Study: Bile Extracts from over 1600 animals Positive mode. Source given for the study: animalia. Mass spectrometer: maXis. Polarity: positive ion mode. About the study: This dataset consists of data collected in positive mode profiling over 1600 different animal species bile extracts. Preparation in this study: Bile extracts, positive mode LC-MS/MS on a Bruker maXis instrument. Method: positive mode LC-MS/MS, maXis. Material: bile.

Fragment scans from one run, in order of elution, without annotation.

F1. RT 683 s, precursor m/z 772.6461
(770.6763 13),(770.6059 26),(769.5970 29),(769.5427 16),(768.5945 15),(707.6406 40),(706.6328 89),(706.5696 10),(704.6174 16),(703.6473 29),(702.6500 39),(702.6251 37),(635.5919 8),(633.5565 10),(599.4960 11),(551.5043 11),(536.4035 9),(535.4170 29),(534.4057 72),(534.3644 43),(517.4103 30),(516.4004 100),(490.3613 9),(489.3161 10),(440.3532 13),(329.2391 10),(296.1832 10),(278.1720 11),(224.1264 17),(222.1431 15),(210.0997 12),(204.1376 54),(195.1021 9),(177.0111 11),(172.1312 10),(164.0195 10)

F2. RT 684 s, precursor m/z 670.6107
(670.6102 100),(603.5291 1)

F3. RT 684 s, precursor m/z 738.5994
(736.5975 10),(735.5923 13),(672.6177 11),(671.6138 47),(670.6078 100),(368.2458 5),(367.2442 15)

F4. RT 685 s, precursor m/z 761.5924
(761.5921 100),(759.6133 30),(759.5043 4),(758.6220 13),(757.5935 6),(719.4623 7),(719.4351 5),(690.6343 4),(622.4907 7),(621.4838 18),(621.3055 4),(599.5050 5),(599.4641 5),(574.4840 4),(573.4576 7),(551.5060 9),(551.4552 8),(520.3973 10),(520.3414 6),(507.3368 6),(506.3491 11),(505.3478 45),(503.3904 9),(502.4037 9),(484.3519 4),(483.3695 8),(483.3297 6),(469.3642 4),(239.2319 4),(212.1004 6),(211.0932 49),(211.0453 6),(209.1147 5),(184.0716 19),(164.0114 12),(120.9659 9)

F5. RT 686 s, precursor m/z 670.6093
(670.6093 100)

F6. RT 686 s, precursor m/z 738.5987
(736.5964 16),(735.5863 20),(672.6212 10),(671.6133 50),(670.6100 100),(368.2421 6),(367.2442 27)

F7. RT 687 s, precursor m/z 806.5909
(804.6439 7),(803.6287 14),(736.6039 4),(735.5568 4),(672.6098 6),(671.6132 47),(670.6091 100),(670.4774 7),(254.1492 3),(253.1389 7),(184.0710 4),(146.9810 4)

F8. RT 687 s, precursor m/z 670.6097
(670.6092 100)

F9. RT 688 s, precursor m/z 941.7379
(941.7389 100),(939.7299 13),(939.6745 7),(938.7730 10),(938.6858 6),(937.7679 4),(920.7201 5),(818.4030 3),(735.6100 4),(687.4920 5),(685.4998 8),(683.4260 3),(671.6456 5),(671.6135 5),(670.6119 15),(662.5079 6),(661.5185 10),(661.4748 8),(660.4837 6),(656.5488 5),(511.4135 5),(393.1924 4),(368.2318 5),(367.2386 25),(367.1951 13),(365.2357 7),(294.9441 5),(226.9511 30),(194.1798 4),(185.0934 4),(167.0885 3),(158.9562 11)

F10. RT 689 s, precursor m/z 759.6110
(759.6147 100),(757.5966 13),(689.6154 3),(671.6131 3),(670.6076 3),(639.4865 2),(621.5021 6),(621.4633 4),(573.4639 4),(552.5192 3),(551.5070 6),(520.3895 5),(506.3209 4),(505.3697 6),(505.2892 2),(504.3678 8),(503.3705 28),(502.3893 3),(502.3031 4),(501.3494 4),(483.4041 2),(482.3949 4),(481.3806 5),(264.1571 3),(239.2511 2),(221.2173 3),(211.0933 4),(210.1217 3),(209.1140 49),(209.0738 2),(207.0975 11),(190.1227 5),(184.0706 7),(163.9904 2),(133.1023 3),(109.0943 2)

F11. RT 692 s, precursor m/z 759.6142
(759.6138 100),(757.5953 27),(719.4644 3),(689.6344 3),(688.6229 4),(621.4840 7),(599.5032 3),(573.4744 4),(552.4929 3),(551.5030 8),(520.3916 4),(506.3582 6),(505.3623 3),(505.3299 3),(505.2931 2),(504.3651 10),(503.3672 40),(503.2295 4),(502.3552 6),(501.3611 13),(501.2974 3),(482.3920 3),(481.3836 4),(479.3672 3),(367.2468 3),(239.2184 3),(221.2270 4),(211.0970 4),(211.0768 2),(210.1243 4),(209.1116 46),(208.1114 3),(207.0990 13),(187.1210 3),(184.0708 10),(164.0074 6)

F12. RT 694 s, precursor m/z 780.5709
(646.6041 10),(645.5994 52),(644.5938 100),(644.4722 6),(184.0731 6)

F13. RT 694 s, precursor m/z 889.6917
(889.6946 100),(887.7336 41),(887.6001 7),(886.7361 27),(886.6849 24),(886.6070 10),(885.7448 11),(885.6553 9),(885.5465 6),(858.7083 16),(858.6411 7),(857.7080 42),(857.6474 15),(856.6968 67),(856.5085 7),(847.6299 11),(832.6381 10),(831.6058 7),(644.5962 9),(619.4704 6),(618.4423 10),(602.4778 7),(591.4004 8),(551.5079 10),(367.2448 6),(339.1741 17),(338.1757 11),(337.1887 6),(320.2198 10),(306.1960 11),(290.2106 12),(290.1565 7),(288.1937 18),(243.9292 8),(174.0577 7),(107.0881 7)

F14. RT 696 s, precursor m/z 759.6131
(759.6077 100),(757.5969 66),(688.5973 17),(644.5669 5),(622.4501 5),(621.4981 20),(573.4435 8),(552.4929 6),(551.5105 10),(520.3985 8),(505.3932 5),(505.3386 16),(505.2879 7),(504.3788 7),(504.3384 7),(503.3688 34),(503.3182 11),(502.3644 10),(501.3558 37),(481.3490 6),(479.3799 13),(479.3521 7),(284.2911 6),(239.2268 7),(211.0995 7),(209.1122 29),(208.1018 14),(207.1004 41),(185.0819 6),(184.0754 24),(184.0516 10),(164.0047 19),(151.1436 5),(135.0026 10),(120.9695 7),(109.1014 5)

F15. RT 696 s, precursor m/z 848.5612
(846.7109 19),(846.6545 13),(845.6868 17),(844.7392 6),(844.6307 10),(784.4437 6),(670.6052 6),(645.5950 18),(645.5068 10),(644.5908 38),(644.5004 8),(333.1540 5),(317.1292 5),(313.2658 6),(295.1281 6),(294.1784 8),(294.1562 7),(264.2737 5),(226.9497 100),(203.0571 5),(158.9624 71),(99.1154 5)

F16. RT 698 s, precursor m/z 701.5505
(701.5547 66),(699.5626 4),(698.6064 7),(644.6028 5),(635.5527 5),(633.5468 4),(631.6041 4),(448.3636 6),(369.3580 6),(336.2180 6),(335.2140 7),(335.1895 6),(334.2046 27),(333.2016 100),(333.1177 6),(317.2133 5),(307.1266 5),(300.1324 4),(226.9557 4),(205.1969 4),(184.0739 55),(147.1236 4),(124.9995 6)

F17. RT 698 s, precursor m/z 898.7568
(898.7470 100),(896.8187 5),(896.6749 16),(896.6116 6),(896.5277 7),(895.7038 17),(880.6564 4),(834.5916 4),(670.5872 3),(661.5366 5),(660.5363 7),(660.5060 6),(645.5759 4),(645.4648 9),(643.5156 6),(643.4509 10),(643.3948 4),(642.5153 8),(642.4585 6),(642.4161 6),(641.4414 14),(616.3962 4),(552.4964 5),(552.4550 4),(551.5060 5),(352.2406 4),(351.2069 7),(349.1890 17),(348.1852 8),(347.1815 12),(346.1796 4),(344.1950 4),(330.2331 13),(252.1263 3),(205.0397 4),(158.9604 4)

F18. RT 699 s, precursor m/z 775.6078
(775.6079 100),(773.6419 22),(773.5259 4),(773.4757 3),(772.6426 15),(772.5620 3),(772.5122 2),(771.6071 5),(706.6355 2),(706.5971 3),(670.6014 3),(644.6006 15),(644.4300 3),(573.4815 4),(552.4880 5),(551.4979 5),(535.4182 5),(534.3972 8),(520.3693 12),(519.3622 32),(517.3851 7),(516.4069 8),(516.3650 3),(497.3822 6),(369.2565 2),(313.2709 3),(296.1864 3),(253.1284 2),(239.2358 2),(226.1097 6),(225.1063 35),(225.0684 2),(204.1371 9),(203.1153 2),(184.0713 2),(164.0019 3)

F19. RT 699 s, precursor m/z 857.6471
(857.6553 100),(855.6840 15),(854.6450 12),(854.5522 4),(853.6360 4),(816.6055 6),(815.5936 15),(725.5688 4),(620.4907 4),(603.4207 6),(602.4001 5),(601.3878 12),(601.3309 8),(598.4579 3),(575.4797 5),(560.3647 4),(559.3636 10),(559.3046 5),(552.5006 5),(551.5094 6),(551.4773 4),(549.3414 4),(347.3289 4),(309.1939 4),(308.1515 4),(307.1971 4),(307.1496 37),(304.1208 4),(275.2334 4),(265.1395 4),(265.1098 11),(265.0892 7),(239.2347 4),(225.0968 4),(170.0897 4),(149.1307 4)

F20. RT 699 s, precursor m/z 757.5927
(757.5957 100),(755.7412 8),(755.5936 7),(690.9696 6),(689.6292 8),(688.6531 8),(688.6122 18),(688.5775 18),(687.5992 8),(670.6121 8),(573.4832 7),(552.4868 7),(551.4863 11),(521.3871 8),(520.3976 17),(505.3445 11),(504.3726 8),(503.3705 19),(502.3556 23),(501.3553 40),(501.3226 21),(482.4073 6),(481.4001 9),(480.3904 8),(479.3721 12),(477.4263 6),(215.1049 6),(211.0996 8),(209.1154 20),(208.1020 9),(207.0996 44),(187.1384 7),(184.0767 14),(184.0539 9),(164.0076 15),(135.0033 11)

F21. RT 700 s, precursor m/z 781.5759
(778.6039 4),(777.5986 4),(647.5950 4),(646.6014 10),(645.5943 41),(645.4881 4),(644.5966 100),(233.1153 3),(184.0757 7),(146.9789 3)

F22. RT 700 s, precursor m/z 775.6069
(775.6038 100),(773.6351 13),(773.5812 3),(773.4937 2),(772.6419 8),(707.6334 3),(706.6222 4),(644.5946 6),(574.4884 2),(573.4705 4),(552.5012 5),(551.4992 7),(551.4570 4),(535.4055 2),(534.4169 3),(521.3660 3),(520.3638 12),(519.3619 29),(519.1957 1),(517.3933 3),(516.4081 4),(498.3674 2),(497.3741 6),(497.3208 2),(296.1810 2),(239.2256 2),(226.1094 5),(225.1071 38),(222.1431 2),(221.1105 2),(205.1419 2),(204.1393 8),(203.1255 4),(153.0910 2),(125.0956 2),(107.0873 2)

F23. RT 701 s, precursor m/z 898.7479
(898.7490 100),(896.7161 10),(896.6493 8),(896.5894 4),(895.7118 6),(895.6409 7),(834.4907 6),(670.5966 4),(661.5034 4),(660.5161 4),(647.4842 5),(646.4553 7),(645.4771 10),(644.4713 4),(643.5043 4),(643.4223 6),(643.3749 5),(642.5197 10),(642.4878 7),(642.4523 5),(641.4443 18),(641.3414 5),(552.4856 5),(551.5164 8),(551.4543 6),(467.3853 7),(387.2146 4),(353.2296 5),(351.2153 4),(351.1810 5),(349.1960 7),(348.1845 5),(347.1788 16),(330.2350 11),(239.2295 5),(226.9403 6)

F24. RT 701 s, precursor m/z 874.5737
(872.6614 31),(872.5524 6),(872.5015 5),(871.7745 5),(871.7057 12),(871.6259 6),(870.6666 7),(856.7037 6),(855.7350 5),(854.7169 7),(810.5303 5),(810.4073 5),(808.5994 6),(736.5867 10),(735.6002 7),(672.6041 7),(671.6277 4),(671.5840 7),(670.6064 51),(623.5037 6),(619.4291 10),(551.4758 4),(358.2207 5),(323.1613 7),(322.1541 6),(321.1781 5),(269.2231 5),(254.1351 5),(227.9539 5),(226.9487 94),(209.0505 5),(158.9639 100),(150.0958 6),(147.1140 5),(119.9713 5)

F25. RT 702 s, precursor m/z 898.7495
(898.7474 100),(896.6566 7),(895.7109 5),(895.6600 5),(855.7173 3),(662.4542 3),(647.4782 3),(646.4647 4),(645.4706 6),(645.4148 4),(644.5042 6),(644.4490 5),(643.4566 8),(643.4045 4),(642.5188 3),(642.4424 8),(642.3889 3),(641.4457 8),(641.2877 3),(552.5023 3),(551.5087 8),(545.4159 4),(353.2400 3),(351.2040 6),(351.1750 4),(349.2040 10),(348.2490 5),(348.1695 3),(347.1811 20),(344.0696 3),(330.2075 3),(239.2243 4),(230.1229 4),(173.1046 3),(153.0913 3),(96.0804 3)

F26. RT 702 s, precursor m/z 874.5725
(872.7892 5),(872.6964 17),(872.6521 12),(872.5965 7),(872.5168 5),(871.6453 7),(871.5800 6),(871.5112 5),(870.7260 5),(870.6548 8),(855.6909 4),(854.7155 6),(810.1311 4),(806.5770 4),(745.5915 4),(736.5967 8),(735.5897 6),(672.6144 4),(671.6021 14),(670.6184 25),(670.5444 8),(618.4456 5),(617.4974 6),(616.4189 6),(600.5150 4),(589.4019 4),(322.1725 7),(303.1733 6),(293.2264 5),(288.1483 4),(286.1802 5),(227.9468 7),(226.9516 100),(208.9472 4),(158.9653 67)

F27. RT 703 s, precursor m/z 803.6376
(803.6348 47),(801.6948 7),(801.6177 14),(801.5305 4),(800.6741 5),(800.6226 5),(799.6397 4),(736.5888 4),(735.5983 7),(672.5793 5),(671.6196 34),(671.4139 3),(670.6113 100),(670.4310 5),(548.4186 3),(547.3851 11),(439.2946 3),(253.1354 13),(253.1007 3),(235.1284 3),(226.9459 3),(184.0709 11),(115.0736 4)

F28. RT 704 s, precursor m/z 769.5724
(704.5732 3),(703.5659 3),(700.5986 5),(699.5840 7),(626.5042 3),(551.5118 6),(534.3987 4),(526.3217 4),(516.4173 5),(486.3006 13),(486.2605 4),(485.2960 34),(463.3086 3),(335.2168 5),(331.2480 3),(330.2414 17),(329.2389 100),(226.9583 4),(204.1378 10)

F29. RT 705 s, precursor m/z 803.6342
(803.6429 25),(801.6771 11),(801.6183 11),(801.5506 3),(800.6551 10),(735.5938 5),(671.6066 22),(670.6082 100),(670.4703 4),(670.4171 4),(647.5634 4),(562.4390 4),(548.3853 7),(547.3790 6),(545.4344 5),(545.3639 3),(544.4397 5),(253.1396 9),(253.1038 4),(251.1248 3),(232.1736 5),(225.1109 3),(184.0757 10),(146.9788 4)

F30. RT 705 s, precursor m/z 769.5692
(769.5609 7),(699.5950 7),(534.4131 5),(516.3752 3),(486.3006 12),(485.2949 34),(463.3098 5),(335.2177 3),(331.2404 5),(330.2436 18),(329.2400 100),(221.1117 4),(204.1366 4)
